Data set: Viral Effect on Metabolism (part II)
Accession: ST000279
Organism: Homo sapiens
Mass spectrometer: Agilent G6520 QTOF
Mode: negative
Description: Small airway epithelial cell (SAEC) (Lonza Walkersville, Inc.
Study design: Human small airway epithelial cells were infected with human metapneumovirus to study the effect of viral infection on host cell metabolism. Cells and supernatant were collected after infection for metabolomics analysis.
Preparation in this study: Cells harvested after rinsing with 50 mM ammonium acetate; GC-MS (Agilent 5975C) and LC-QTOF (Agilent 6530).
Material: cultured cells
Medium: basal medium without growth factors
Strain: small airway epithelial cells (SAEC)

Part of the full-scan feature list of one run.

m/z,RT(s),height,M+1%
522.174,127,1.1e3,-
446.190,128,3.6e3,-
133.065,128,2.9e3,-
265.107,128,1.6e3,-
225.087,128,1.4e3,-
742.185,128,1.2e3,-
282.253,128,1.1e3,-
134.050,129,2.0e3,-
381.072,129,1.5e3,-
483.130,129,1.2e3,-
765.159,129,1.1e3,-
209.072,130,2.2e3,-
474.222,130,1.6e3,-
183.021,130,1.1e3,-
481.201,131,2.1e3,37
352.856,131,1.5e3,-
759.143,131,1.1e3,-
227.109,132,3.1e3,-
529.157,132,2.9e3,21
144.045,132,1.9e3,-
253.079,132,1.8e3,-
354.853,132,1.2e3,-
212.075,133,1.7e3,-
388.815,133,1.5e3,-
138.020,133,1.1e3,-
404.104,134,3.1e3,-
399.107,134,2.6e3,-
1029.613,135,2.3e3,-
684.596,135,1.7e3,-
283.030,135,1.5e3,-
1055.629,135,1.3e3,70
1001.582,136,2.3e3,52
972.601,136,1.9e3,-
1027.596,136,1.6e3,59
279.232,136,1.2e3,-
247.043,137,3.1e3,-
235.043,137,2.4e3,-
181.069,137,2.0e3,-
202.053,137,1.9e3,-
682.588,137,1.8e3,-
